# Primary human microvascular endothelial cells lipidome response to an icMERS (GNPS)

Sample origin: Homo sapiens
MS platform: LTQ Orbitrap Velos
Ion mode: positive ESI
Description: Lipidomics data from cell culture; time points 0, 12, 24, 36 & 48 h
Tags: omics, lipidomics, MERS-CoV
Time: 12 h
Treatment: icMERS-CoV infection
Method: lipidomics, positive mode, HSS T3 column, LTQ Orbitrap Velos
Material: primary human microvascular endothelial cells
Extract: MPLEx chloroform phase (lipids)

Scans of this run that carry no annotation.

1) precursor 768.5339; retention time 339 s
# ++++ (>70%)
393.362
# +++ (30-70%)
751.610; 392.307
# ++ (10-30%)
376.351
# + (<10%)
750.744; 742.551; 738.562; 733.275; 649.446; 627.546; 621.442; 385.262; 377.269; 375.428

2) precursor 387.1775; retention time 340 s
# ++++ (>70%)
105.088
# +++ (30-70%)
331.154; 281.092
# ++ (10-30%)
263.102; 127.024
# + (<10%)
369.198; 327.275; 313.186; 265.142; 255.254; 245.148; 233.130; 119.053; 97.060

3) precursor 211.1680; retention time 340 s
# ++++ (>70%)
211.168
# ++ (10-30%)
193.122; 165.163; 151.111; 127.075; 123.080; 109.101; 95.085
# + (<10%)
153.090; 147.116; 141.090; 137.096; 123.116; 97.101

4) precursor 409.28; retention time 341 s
# ++++ (>70%)
392.222
# +++ (30-70%)
391.292
# ++ (10-30%)
333.247; 309.169; 293.267
# + (<10%)
364.243; 363.253; 361.355; 351.322; 349.239; 336.237; 335.249; 292.194; 123.115

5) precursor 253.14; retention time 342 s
# ++++ (>70%)
235.142
# ++ (10-30%)
217.149; 195.130; 123.057
# + (<10%)
221.131; 211.121; 207.119; 193.129; 183.131; 179.109; 175.125; 113.057

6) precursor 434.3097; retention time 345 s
# ++++ (>70%)
376.326
# +++ (30-70%)
417.118; 416.275; 389.232
# ++ (10-30%)
399.061; 388.222; 371.263
# + (<10%)
390.218; 383.331; 353.337; 350.267; 123.035; 111.051; 97.109

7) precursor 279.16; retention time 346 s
# ++++ (>70%)
205.074
# ++ (10-30%)
261.179; 149.027
# + (<10%)
243.234; 221.156

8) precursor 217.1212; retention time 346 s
# ++++ (>70%)
199.168; 189.122
# +++ (30-70%)
200.172
# ++ (10-30%)
198.247; 175.181; 173.174; 161.095; 159.146; 149.098
# + (<10%)
181.125; 170.168; 155.038; 147.166; 135.123

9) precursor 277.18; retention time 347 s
# ++++ (>70%)
221.116
# ++ (10-30%)
165.054; 149.059
# + (<10%)
203.117; 193.122; 109.101

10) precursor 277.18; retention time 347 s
# ++++ (>70%)
259.159; 221.119
# ++ (10-30%)
249.207; 219.133; 155.109
# + (<10%)
260.158; 235.155; 231.203; 217.222; 203.132; 193.088; 165.056; 149.119; 137.056

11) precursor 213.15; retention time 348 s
# ++++ (>70%)
195.102
# +++ (30-70%)
185.125
# ++ (10-30%)
177.099; 167.100
# + (<10%)
196.165; 181.210; 155.080; 153.162; 139.118; 138.148; 111.124

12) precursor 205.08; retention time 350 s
# ++++ (>70%)
187.130
# +++ (30-70%)
177.191; 149.077
# ++ (10-30%)
161.165; 159.147; 147.114; 135.081; 109.052
# + (<10%)
188.221; 145.075; 137.043; 123.145; 121.147; 97.131

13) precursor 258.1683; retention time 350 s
# ++++ (>70%)
223.132; 113.059
# +++ (30-70%)
241.142; 111.080
# ++ (10-30%)
205.121; 195.137; 176.101
# + (<10%)
177.127

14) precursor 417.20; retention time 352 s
# ++++ (>70%)
417.204; 221.150
# +++ (30-70%)
329.154; 255.121; 139.072; 119.085
# ++ (10-30%)
347.160; 315.133; 211.092; 197.078; 195.096; 123.115; 123.041; 120.089

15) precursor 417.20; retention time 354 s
# ++++ (>70%)
399.220
# +++ (30-70%)
387.224; 329.149
# ++ (10-30%)
400.179; 381.243; 372.219; 371.384; 370.345; 357.273; 347.128; 343.258; 255.208; 195.199; 181.170

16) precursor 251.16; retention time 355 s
# ++++ (>70%)
233.147
# +++ (30-70%)
123.072
# ++ (10-30%)
215.169; 209.140; 205.136; 191.094
# + (<10%)
223.123; 195.153; 193.163; 187.144; 181.117; 175.079; 167.082; 129.130

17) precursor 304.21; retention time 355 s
# ++++ (>70%)
277.180
# +++ (30-70%)
234.153
# ++ (10-30%)
276.177; 233.150; 182.116
# + (<10%)
286.180; 220.133; 219.133; 132.101

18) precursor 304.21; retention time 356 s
# ++++ (>70%)
287.221
# +++ (30-70%)
304.210; 286.179
# ++ (10-30%)
277.186; 269.158; 234.223; 233.171; 211.104
# + (<10%)
276.282; 251.266; 237.202; 169.209; 113.030; 99.099

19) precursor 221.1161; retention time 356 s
# ++++ (>70%)
221.116
# ++ (10-30%)
203.106; 165.054; 99.043
# + (<10%)
193.121; 193.085; 179.106; 175.111; 175.075; 163.111; 151.072; 149.059; 139.072; 137.059

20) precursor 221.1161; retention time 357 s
# ++++ (>70%)
99.073
# +++ (30-70%)
203.130; 165.062
# ++ (10-30%)
193.134; 179.220; 163.066
# + (<10%)
177.230; 175.197; 161.167; 151.135; 149.037

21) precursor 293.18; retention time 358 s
# ++++ (>70%)
275.181
# +++ (30-70%)
209.094
# ++ (10-30%)
257.249; 235.155; 233.080; 210.098; 101.118
# + (<10%)
251.284; 247.203; 237.134; 219.205; 193.181; 149.116; 123.133

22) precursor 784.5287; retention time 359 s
# ++++ (>70%)
409.334
# +++ (30-70%)
767.511; 393.420
# ++ (10-30%)
766.367; 754.713; 749.632
# + (<10%)
776.010; 768.497; 755.365; 725.376; 599.655; 577.573; 398.334; 392.323

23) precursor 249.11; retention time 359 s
# ++++ (>70%)
149.059
# +++ (30-70%)
249.111
# ++ (10-30%)
231.137; 231.101; 221.116; 203.106; 189.090; 175.111; 175.075; 135.080; 127.075
# + (<10%)
221.150; 161.095; 99.043

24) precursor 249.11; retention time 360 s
# ++++ (>70%)
231.073
# +++ (30-70%)
221.121; 149.056; 127.039
# ++ (10-30%)
203.114; 189.189; 175.091
# + (<10%)
207.129; 205.246; 193.099; 191.094; 179.188; 123.110; 99.052

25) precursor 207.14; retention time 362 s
# ++++ (>70%)
189.165
# +++ (30-70%)
149.093
# ++ (10-30%)
179.177; 165.100; 163.128; 161.199; 151.172; 137.182; 123.110; 57.023
# + (<10%)
147.117; 133.174; 119.148; 113.134

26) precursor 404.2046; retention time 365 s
# ++++ (>70%)
387.216; 359.143
# ++ (10-30%)
386.335; 341.248
# + (<10%)
376.258; 369.250; 253.176; 251.158

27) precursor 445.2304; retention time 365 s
# ++++ (>70%)
385.272
# +++ (30-70%)
427.271; 371.245; 313.230; 255.138
# ++ (10-30%)
429.208; 428.263; 415.223; 413.425; 387.331; 329.161; 327.278; 239.258; 195.209

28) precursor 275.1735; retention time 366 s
# ++++ (>70%)
275.171
# ++ (10-30%)
257.144; 219.113
# + (<10%)
258.123; 247.139; 233.207; 229.231; 218.210; 217.122; 215.176; 191.147; 169.132; 153.071; 149.051

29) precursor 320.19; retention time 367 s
# ++++ (>70%)
303.093; 302.183
# +++ (30-70%)
195.027; 99.073
# ++ (10-30%)
285.172; 274.101; 246.135; 237.086; 227.155; 157.093; 139.118; 125.158; 123.129; 96.981

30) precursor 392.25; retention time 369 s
# ++++ (>70%)
308.196
# +++ (30-70%)
392.253; 374.243

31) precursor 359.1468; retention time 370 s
# ++++ (>70%)
91.054
# +++ (30-70%)
302.185
# ++ (10-30%)
303.188
# + (<10%)
105.033

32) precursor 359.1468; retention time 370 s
# ++++ (>70%)
251.106
# +++ (30-70%)
341.164; 303.209; 302.209; 267.119; 249.087; 127.034
# ++ (10-30%)
145.045; 97.082; 91.075
# + (<10%)
231.134; 219.096; 109.110; 105.062

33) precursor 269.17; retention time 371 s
# ++++ (>70%)
251.136
# ++ (10-30%)
237.060; 233.171; 223.096; 209.117; 195.109; 123.074
# + (<10%)
227.157; 211.053; 191.138; 138.068; 137.124; 127.116; 109.099

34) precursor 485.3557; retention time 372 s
# ++++ (>70%)
302.177
# +++ (30-70%)
184.150
# ++ (10-30%)
467.279; 425.242; 424.346; 385.279; 102.093
# + (<10%)
476.456; 468.285; 455.263; 411.258; 353.258; 303.266; 195.023

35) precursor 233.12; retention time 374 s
# ++++ (>70%)
187.091
# +++ (30-70%)
215.086; 205.103
# + (<10%)
191.150; 189.195; 177.023; 175.158; 173.181; 163.154; 149.141; 135.157; 123.130; 111.026

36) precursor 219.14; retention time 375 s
# ++++ (>70%)
201.229
# +++ (30-70%)
191.157
# ++ (10-30%)
192.116; 177.213; 175.179; 173.034; 163.026; 149.063; 135.099; 123.167
# + (<10%)
202.155; 159.172; 145.010; 121.140

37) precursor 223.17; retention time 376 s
# ++++ (>70%)
205.125
# ++ (10-30%)
187.189; 177.094; 165.126; 147.085
# + (<10%)
195.203; 181.097; 167.191; 163.184; 161.174; 149.075; 127.115; 123.095; 121.133

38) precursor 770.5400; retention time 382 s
# ++++ (>70%)
753.566; 395.279; 394.277
# +++ (30-70%)
752.548; 741.576; 740.688; 735.514; 486.501; 393.309
# ++ (10-30%)
739.499; 710.710; 629.566; 485.263; 398.404

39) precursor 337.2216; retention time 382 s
# ++++ (>70%)
320.195
# +++ (30-70%)
292.201; 253.136; 221.151; 191.178; 149.059; 137.096; 123.116; 123.080; 109.101; 95.085
# ++ (10-30%)
249.146; 151.147; 125.096

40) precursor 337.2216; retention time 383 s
# ++++ (>70%)
319.262
# +++ (30-70%)
320.263
# ++ (10-30%)
301.257; 292.266; 279.285
# + (<10%)
295.281; 291.312; 267.177; 253.252; 249.133; 221.173; 191.236; 179.186; 123.098

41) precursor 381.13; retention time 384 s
# ++++ (>70%)
363.242; 310.244
# +++ (30-70%)
335.259; 311.225; 309.145
# ++ (10-30%)
364.301; 336.226; 321.283; 304.286; 279.199; 267.205; 266.209; 265.220; 221.113

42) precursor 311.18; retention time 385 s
# ++++ (>70%)
293.182
# ++ (10-30%)
275.234; 265.267; 253.074; 251.130; 195.125; 123.139
# + (<10%)
283.170; 279.239; 255.227; 237.237; 223.171; 213.165; 137.134

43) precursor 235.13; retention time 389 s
# ++++ (>70%)
217.136; 113.068
# +++ (30-70%)
167.090
# ++ (10-30%)
189.156; 179.104; 165.154
# + (<10%)
207.183; 193.139; 177.217; 175.177; 161.190; 151.085; 149.094; 135.083

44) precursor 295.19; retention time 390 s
# ++++ (>70%)
277.242
# ++ (10-30%)
278.203; 259.260; 237.215; 222.156; 221.153; 179.136; 177.223; 159.157; 149.152; 137.121; 123.095
# + (<10%)
249.285; 135.119

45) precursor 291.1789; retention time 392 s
# ++++ (>70%)
209.096
# +++ (30-70%)
275.150; 274.217; 236.134; 210.147
# ++ (10-30%)
235.224; 234.240; 222.175; 221.181; 219.214
# + (<10%)
208.258; 169.192; 149.140; 131.066

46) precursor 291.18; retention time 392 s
# ++++ (>70%)
273.158; 235.080
# ++ (10-30%)
274.166; 245.193; 233.197; 221.184; 209.113; 179.062; 169.189; 149.077
# + (<10%)
255.177; 249.215; 231.174; 163.199

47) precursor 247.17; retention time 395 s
# ++++ (>70%)
229.168
# +++ (30-70%)
219.144; 191.103
# ++ (10-30%)
205.164; 201.162; 189.155; 187.149; 177.147; 149.086; 125.062
# + (<10%)
203.183; 175.149; 173.157; 135.135

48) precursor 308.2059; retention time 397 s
# ++++ (>70%)
253.124
# +++ (30-70%)
291.186; 277.141; 221.111
# ++ (10-30%)
263.217
# + (<10%)
273.205; 251.141; 249.140; 231.201; 208.154; 195.199; 193.117; 123.137; 115.052

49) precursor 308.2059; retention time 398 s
# ++++ (>70%)
207.089
# +++ (30-70%)
291.203; 290.229; 224.128
# ++ (10-30%)
225.216
# + (<10%)
277.254; 273.260; 272.197; 263.227; 253.225; 252.216; 250.154; 221.232; 208.002

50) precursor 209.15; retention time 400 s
# ++++ (>70%)
191.126
# ++ (10-30%)
167.094; 163.199; 153.084; 151.156; 149.036
# + (<10%)
181.189; 173.134; 139.022; 135.167; 126.036; 123.045; 109.093; 57.019

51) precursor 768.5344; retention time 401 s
# ++++ (>70%)
393.415; 392.271
# +++ (30-70%)
751.648; 376.400
# ++ (10-30%)
750.940; 467.410; 377.306; 293.303
# + (<10%)
750.102; 736.465; 733.736; 309.177; 308.316; 184.184

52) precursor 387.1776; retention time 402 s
# ++++ (>70%)
105.061
# +++ (30-70%)
331.139; 281.084
# ++ (10-30%)
263.094; 127.011
# + (<10%)
369.140; 265.097; 245.054; 233.139; 145.029; 137.144; 119.057; 97.064

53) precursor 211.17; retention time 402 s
# ++++ (>70%)
193.140; 165.150
# ++ (10-30%)
175.085; 151.067; 147.130; 141.107; 137.052; 127.094; 123.121; 109.103; 97.101
# + (<10%)
169.212; 155.138; 95.096

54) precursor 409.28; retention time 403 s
# ++++ (>70%)
392.287
# ++ (10-30%)
391.405
# + (<10%)
333.290; 309.217; 293.207; 292.284

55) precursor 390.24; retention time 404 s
# ++++ (>70%)
390.239; 306.180
# + (<10%)
307.164

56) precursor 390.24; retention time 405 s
# ++++ (>70%)
306.194
# ++ (10-30%)
372.285; 307.185
# + (<10%)
362.273; 223.085

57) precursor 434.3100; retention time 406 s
# ++++ (>70%)
376.267
# +++ (30-70%)
389.240
# ++ (10-30%)
417.237; 416.388; 388.313; 333.200
# + (<10%)
415.408; 399.339; 383.178; 374.268; 371.238; 343.349; 311.305; 137.178

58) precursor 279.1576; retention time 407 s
# ++++ (>70%)
149.023
# + (<10%)
279.158; 261.220; 149.060; 137.096

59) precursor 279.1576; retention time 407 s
# ++++ (>70%)
205.093
# ++ (10-30%)
261.247; 149.100

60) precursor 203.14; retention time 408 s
# ++++ (>70%)
155.141; 74.007
# +++ (30-70%)
161.118
# ++ (10-30%)
185.220; 175.194; 170.119; 140.098; 113.112; 112.117
# + (<10%)
159.180; 157.051; 147.156; 145.107; 133.120

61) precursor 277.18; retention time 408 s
# ++++ (>70%)
221.083
# +++ (30-70%)
259.169
# ++ (10-30%)
155.071
# + (<10%)
249.151; 241.130; 235.136; 231.125; 219.180; 217.101; 203.070; 193.176; 165.050; 149.081; 137.068

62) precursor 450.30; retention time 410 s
# ++++ (>70%)
433.229; 392.249
# +++ (30-70%)
432.371; 377.283
# ++ (10-30%)
415.210; 405.293; 387.319; 376.346
# + (<10%)
404.251; 394.224; 390.277; 369.084; 366.256; 123.079

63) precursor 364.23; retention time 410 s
# ++++ (>70%)
346.247
# + (<10%)
308.196; 280.163; 140.143

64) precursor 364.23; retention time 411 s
# ++++ (>70%)
346.201
# ++ (10-30%)
347.238
# + (<10%)
332.402; 329.283; 319.268; 318.357; 308.319; 306.325; 280.163

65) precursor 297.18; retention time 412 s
# ++++ (>70%)
196.108
# +++ (30-70%)
279.195
# ++ (10-30%)
253.217; 102.118
# + (<10%)
280.248; 261.213; 251.194; 233.261; 227.096; 195.237; 140.158

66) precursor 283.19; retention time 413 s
# ++++ (>70%)
265.171
# ++ (10-30%)
239.221; 119.054
# + (<10%)
247.183; 237.201; 181.147; 147.083; 137.089; 129.042; 111.091

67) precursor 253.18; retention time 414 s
# ++++ (>70%)
235.170
# ++ (10-30%)
221.118; 217.153; 197.210; 195.154; 123.074
# + (<10%)
236.240; 225.188; 211.134; 207.249; 193.153; 179.148; 175.178; 149.094

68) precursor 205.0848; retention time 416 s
# ++++ (>70%)
149.071
# +++ (30-70%)
187.160
# ++ (10-30%)
161.147; 137.123; 135.181; 121.145; 109.121
# + (<10%)
145.122; 97.102; 95.122

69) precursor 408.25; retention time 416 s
# ++++ (>70%)
408.247
# +++ (30-70%)
361.235; 292.201; 260.151
# ++ (10-30%)
360.227; 334.236; 332.232; 291.193
# + (<10%)
390.299; 390.236; 372.227; 337.233; 308.196; 123.116

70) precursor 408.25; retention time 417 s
# ++++ (>70%)
292.215
# ++ (10-30%)
390.284; 360.251; 332.267
# + (<10%)
391.352; 361.258; 334.274; 308.242

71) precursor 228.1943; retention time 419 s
# ++++ (>70%)
210.184; 109.101; 95.085
# +++ (30-70%)
175.147
# ++ (10-30%)
228.194; 193.158; 151.148; 147.116; 133.101; 123.116; 119.085; 97.101
# + (<10%)
149.132; 93.069

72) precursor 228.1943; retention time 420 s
# ++++ (>70%)
211.171; 193.180
# +++ (30-70%)
175.164
# ++ (10-30%)
210.225
# + (<10%)
109.112; 97.117

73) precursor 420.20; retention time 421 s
# ++++ (>70%)
403.233; 402.294
# ++ (10-30%)
385.325; 375.314; 336.294; 318.244
# + (<10%)
392.362; 388.129; 376.405; 374.283; 362.329; 357.224; 283.207; 99.106

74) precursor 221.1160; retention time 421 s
# ++++ (>70%)
221.116
# ++ (10-30%)
165.054; 149.059
# + (<10%)
203.178; 203.106; 193.122; 193.085; 179.106; 175.111; 151.111; 151.074; 137.059; 125.059; 99.043

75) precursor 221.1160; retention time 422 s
# ++++ (>70%)
203.096; 165.069
# +++ (30-70%)
149.049
# ++ (10-30%)
193.078; 179.072; 163.059; 99.046
# + (<10%)
175.128; 161.172; 151.087; 133.147

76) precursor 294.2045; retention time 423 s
# ++++ (>70%)
277.131; 221.078
# ++ (10-30%)
276.155
# + (<10%)
210.135

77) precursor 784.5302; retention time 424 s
# ++++ (>70%)
409.325
# +++ (30-70%)
755.130; 408.314
# ++ (10-30%)
767.523; 766.655; 754.279; 748.920; 711.277; 599.573; 577.564; 483.234; 407.365; 199.049
# + (<10%)
749.543

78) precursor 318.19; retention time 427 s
# ++++ (>70%)
301.168
# +++ (30-70%)
300.233; 113.062
# ++ (10-30%)
283.236; 241.212; 123.157; 111.069; 97.092
# + (<10%)
290.188; 260.204; 255.151; 249.171; 226.264; 183.078

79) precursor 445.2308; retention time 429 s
# ++++ (>70%)
429.082; 427.473
# +++ (30-70%)
428.302; 387.343; 385.320; 357.289; 329.229
# ++ (10-30%)
409.331; 400.305; 399.416; 377.323; 313.256; 255.111; 197.181

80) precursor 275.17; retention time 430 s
# ++++ (>70%)
257.177; 219.088
# ++ (10-30%)
247.164; 229.142; 217.142; 215.181; 153.065; 149.088
# + (<10%)
233.250; 231.193; 201.141; 187.100; 169.162; 135.106

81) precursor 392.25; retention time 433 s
# ++++ (>70%)
308.195
# +++ (30-70%)
392.252; 374.242

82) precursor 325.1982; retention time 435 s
# ++++ (>70%)
308.243
# +++ (30-70%)
309.163
# ++ (10-30%)
311.253; 307.312; 294.208; 291.164; 290.300; 281.207; 280.197; 268.243; 243.077; 140.178
# + (<10%)
266.178; 228.111

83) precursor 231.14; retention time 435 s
# ++++ (>70%)
203.151; 175.088
# +++ (30-70%)
213.208; 189.145; 135.098; 109.100
# ++ (10-30%)
187.092; 173.147; 171.182; 161.125; 149.155
# + (<10%)
185.167; 147.120; 121.135

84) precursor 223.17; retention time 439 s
# ++++ (>70%)
205.169
# ++ (10-30%)
187.131; 177.095; 167.161; 165.150
# + (<10%)
191.169; 181.144; 163.202; 153.084; 149.122; 147.177; 139.181; 137.114; 123.111

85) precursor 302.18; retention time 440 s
# ++++ (>70%)
275.174
# ++ (10-30%)
218.128
# + (<10%)
260.151; 219.112

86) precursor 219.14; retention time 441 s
# ++++ (>70%)
201.119
# +++ (30-70%)
191.150
# ++ (10-30%)
192.085; 177.138; 175.140; 173.118; 163.078; 161.179; 149.092; 135.156
# + (<10%)
159.159; 145.134; 123.154; 107.147

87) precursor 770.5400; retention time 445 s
# ++++ (>70%)
762.239; 753.549; 740.432; 395.344
# +++ (30-70%)
752.648; 741.138; 735.638; 393.289
# ++ (10-30%)
738.552; 717.649; 710.540; 468.457; 394.376; 171.213

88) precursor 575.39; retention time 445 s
# ++++ (>70%)
515.355; 403.231
# +++ (30-70%)
277.215; 177.111; 133.085
# ++ (10-30%)
321.241; 233.189; 209.116; 165.090
# + (<10%)
359.204; 315.178; 259.205; 221.137; 121.064

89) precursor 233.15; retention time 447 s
# ++++ (>70%)
215.180
# +++ (30-70%)
205.092; 177.076; 163.118; 149.049; 135.063
# ++ (10-30%)
191.135; 187.082; 111.065
# + (<10%)
189.126; 175.088; 173.141; 161.150; 137.146

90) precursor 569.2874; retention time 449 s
# ++++ (>70%)
325.189; 285.122
# +++ (30-70%)
327.264; 135.022
# ++ (10-30%)
551.430; 283.140; 265.151
# + (<10%)
560.770; 552.350; 509.286; 457.263; 307.199; 173.160; 159.086

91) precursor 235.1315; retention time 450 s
# ++++ (>70%)
113.059
# ++ (10-30%)
235.132; 217.121
# + (<10%)
189.127; 179.069; 175.111; 167.069; 165.090; 161.095; 149.059; 135.080; 95.048
